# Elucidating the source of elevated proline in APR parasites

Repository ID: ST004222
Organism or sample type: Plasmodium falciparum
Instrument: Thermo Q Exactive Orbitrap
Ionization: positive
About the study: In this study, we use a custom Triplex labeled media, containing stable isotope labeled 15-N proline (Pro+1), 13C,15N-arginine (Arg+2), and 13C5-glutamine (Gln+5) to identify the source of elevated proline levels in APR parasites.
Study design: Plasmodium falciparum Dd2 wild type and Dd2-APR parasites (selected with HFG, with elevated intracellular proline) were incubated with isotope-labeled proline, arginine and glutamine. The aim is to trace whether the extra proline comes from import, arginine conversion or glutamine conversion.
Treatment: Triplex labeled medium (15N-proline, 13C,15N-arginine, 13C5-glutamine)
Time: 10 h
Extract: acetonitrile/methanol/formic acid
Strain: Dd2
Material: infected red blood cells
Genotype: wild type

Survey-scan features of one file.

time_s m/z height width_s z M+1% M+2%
84 100.076 1.0e7 4 - - -
90 369.352 8.7e6 4 1 28 4
90 367.337 1.4e6 4 1 32 -
90 688.588 9.3e5 3 1 43 17
90 605.551 7.4e5 4 1 42 13
90 339.290 5.3e6 3 1 24 2
90 219.175 5.0e6 3 1 15 1
90 638.573 4.9e6 3 1 43 -
90 663.454 4.3e6 3 1 47 10
90 636.557 3.7e6 3 1 40 -
90 660.557 2.8e6 3 1 46 -
90 634.542 1.8e6 3 1 42 -
90 341.305 1.7e6 3 1 21 3
90 640.588 1.7e6 3 1 41 11
90 662.573 1.7e6 3 1 52 -
90 612.557 1.5e6 3 1 39 10
90 643.529 1.3e6 2 1 41 -
90 603.535 1.3e6 3 1 38 -
90 686.573 1.2e6 3 1 44 -
90 337.274 1.1e6 3 1 24 -
90 658.542 1.1e6 3 1 47 -
90 610.541 9.8e5 3 1 44 -
90 577.520 7.9e5 4 1 48 12
90 313.274 1.8e6 3 1 21 -
91 536.166 1.2e6 4 1 45 28
91 72.701 7.7e5 7 - - -
91 70.810 2.2e6 1 - - -
91 70.922 9.8e5 2 - - -
92 654.333 4.1e7 7 1 38 8
92 72.702 1.8e6 6 - - -
93 371.102 1.3e6 5 1 25 17
93 637.306 7.3e7 6 1 36 8
93 70.810 3.3e6 6 - - -
93 70.922 1.2e6 5 - - -
93 581.243 8.5e5 6 - - -
94 531.275 1.9e6 5 1 35 6
95 700.375 1.4e6 4 1 37 10
97 149.024 1.7e6 7 1 10 -
97 163.076 1.3e6 4 1 12 -
99 447.384 1.6e6 5 1 28 -
99 531.409 1.3e6 4 1 31 8
99 617.514 9.9e5 8 1 39 -
99 638.573 1.5e6 3 1 48 -
99 683.348 4.1e6 4 1 40 9
99 383.331 1.3e6 8 1 30 -
100 369.352 7.1e6 4 1 30 5
100 313.274 1.1e6 4 - - -
100 612.557 9.0e5 3 - - -
100 223.989 9.1e5 5 - - -
101 157.050 1.0e6 5 1 9 -
101 203.092 1.3e6 4 1 11 -
101 277.129 1.2e6 4 1 13 -
101 113.060 1.1e6 6 - - -
102 462.203 9.6e5 4 1 30 -
102 119.086 3.4e6 4 - - -
102 418.177 8.1e5 5 - - -
103 522.224 8.0e5 3 1 30 -
103 650.645 2.8e6 3 1 45 11
103 632.635 2.4e6 3 1 46 11
103 670.612 1.0e6 3 1 52 -
103 648.630 6.0e6 3 1 43 -
103 630.619 5.8e6 3 1 47 -
103 267.172 7.8e5 3 1 18 -
104 628.604 2.3e6 3 1 46 -
104 646.614 2.3e6 3 1 48 -
104 604.604 1.2e6 3 1 43 11
104 178.087 1.1e6 4 - - -
104 432.193 1.1e6 4 1 32 -
104 622.614 1.0e6 3 1 47 -
105 401.342 1.4e6 3 1 31 -
105 641.261 2.5e6 3 1 39 9
105 611.251 7.4e5 7 1 42 -
106 120.089 2.3e6 1 - - -
106 566.551 8.6e5 3 1 40 -
106 568.567 5.3e6 3 1 39 7
106 520.510 2.2e6 3 1 38 9
106 107.086 1.6e6 1 - - -
106 538.520 1.3e6 3 1 40 -
107 540.536 1.1e6 3 1 44 11
107 163.076 1.0e6 4 1 15 -
107 399.251 1.0e6 4 1 17 -
107 453.168 8.5e5 4 - - -
107 415.212 2.0e8 4 1 27 4
107 119.086 4.1e7 4 1 10 1
107 432.239 3.2e7 4 1 28 4
107 281.139 1.0e7 4 1 17 -
107 135.081 8.8e6 4 1 9 -
107 437.194 7.0e6 4 1 26 5
107 295.118 2.7e6 3 1 15 -
107 397.201 2.6e6 4 1 28 -
107 107.086 2.2e6 3 1 9 -
107 133.065 1.5e6 4 1 10 -
107 460.270 1.1e6 5 1 24 5
107 103.801 1.0e6 4 - - -
107 414.984 9.2e5 2 - - -
107 147.065 7.1e5 4 - - -
108 415.436 8.9e5 2 - - -
109 338.342 1.2e7 3 1 23 2
109 387.193 2.9e6 3 1 22 -
110 478.198 9.1e5 3 1 37 -
110 144.982 8.2e5 2 - - -
111 192.139 1.1e6 2 1 13 -
111 593.599 4.4e6 3 1 43 9
111 224.092 8.5e5 5 1 12 -
112 455.172 1.9e7 3 1 29 5
112 318.087 1.8e6 3 1 20 -
112 587.549 8.3e5 2 1 39 -
112 565.567 1.8e7 3 1 41 8
112 158.154 1.0e7 2 1 11 -
113 537.536 2.0e7 2 1 37 7
113 282.279 1.2e6 2 1 20 -
113 551.552 1.2e6 2 1 40 10
113 509.505 2.5e6 2 1 35 6
113 172.170 9.1e5 2 - - -
113 355.064 1.2e7 2 1 21 4
113 315.134 2.3e6 3 1 20 -
113 123.081 1.4e6 4 - - -
113 169.086 7.3e5 4 - - -
113 228.196 1.1e7 3 1 14 -
113 226.180 5.5e6 3 1 14 -
113 255.113 2.8e6 2 - - -
113 301.119 2.5e6 3 1 21 -
113 193.159 2.0e6 3 1 16 -
113 211.170 1.9e6 3 1 15 -
113 603.536 1.7e6 3 1 44 -
113 214.180 1.6e6 3 1 11 -
113 244.191 1.4e6 3 1 13 -
113 328.321 1.3e6 2 1 27 -
113 175.148 1.2e6 3 1 14 -
113 655.316 1.1e6 3 1 40 -
113 375.156 1.0e6 2 1 23 -
113 109.101 8.4e5 3 - - -
113 279.094 8.1e5 2 1 22 -
113 209.154 8.0e5 3 - - -
113 361.140 7.9e5 3 - - -
114 242.212 1.0e6 3 1 13 -
114 198.076 9.1e5 5 - - -
114 577.520 1.1e6 3 1 41 -
114 601.520 8.9e5 3 1 36 -
115 728.171 1.5e6 5 - - -
115 83.060 1.1e6 7 - - -
115 214.090 3.7e7 6 1 11 -
115 100.076 1.1e7 29 - - -
115 158.027 1.0e7 6 1 7 -
115 118.065 3.6e6 6 1 9 -
115 77.038 8.6e5 2 - - -
116 141.001 3.7e6 6 - - -
116 216.086 1.7e6 6 - - -
117 140.107 1.1e6 13 - - -
118 100.076 1.1e7 7 - - -
125 100.076 1.1e7 2 - - -
126 100.076 1.1e7 5 - - -
132 124.087 1.2e7 45 1 6 -
132 113.071 1.6e6 1 - - -
132 81.045 1.4e6 1 - - -
135 100.076 9.0e6 1 - - -
135 139.988 7.5e5 8 - - -
136 301.119 2.2e6 6 1 19 2
136 537.536 1.4e6 2 1 38 8
136 565.567 1.2e6 2 1 43 9
137 228.196 1.3e7 2 1 15 1
137 193.159 2.1e6 2 1 13 -
137 211.170 1.9e6 2 1 14 -
137 175.148 1.1e6 2 1 13 -
137 214.180 2.1e6 2 1 13 -
137 226.180 5.0e6 2 1 15 2
137 244.191 1.2e6 2 1 13 -
139 100.076 1.1e7 8 - - -
148 100.076 9.8e6 1 - - -
151 616.177 3.6e6 13 1 40 -
152 100.076 1.1e7 3 - - -
155 100.076 1.0e7 3 - - -
157 100.076 1.1e7 3 - - -
165 124.087 9.3e6 20 - - -
167 355.064 7.8e5 16 1 22 5
170 118.065 8.3e5 1 - - -
171 674.136 8.2e5 5 1 41 -
171 74.352 7.9e5 1 - - -
172 74.352 1.0e6 2 - - -
173 100.076 1.1e7 21 - - -
174 668.187 7.2e5 22 - - -
175 653.158 5.1e6 24 - - -
175 672.181 3.8e6 24 - - -
175 658.207 7.3e5 22 - - -
177 118.066 8.0e5 1 - - -
178 616.177 1.3e8 23 1 41 9
178 669.180 2.9e7 24 - - -
178 614.182 8.1e6 23 - - -
178 654.153 4.1e6 23 1 39 -
178 657.204 1.9e6 20 - - -
178 74.352 1.3e6 6 - - -
178 650.158 8.2e5 22 - - -
178 673.183 8.3e5 23 1 20 -
179 652.154 1.4e7 24 - - -
179 670.183 1.2e7 24 - - -
179 615.186 3.1e6 23 - - -
179 667.184 1.9e6 23 - - -
181 671.178 9.8e6 24 - - -
181 651.145 3.5e6 20 - - -
181 665.170 1.5e6 18 - - -
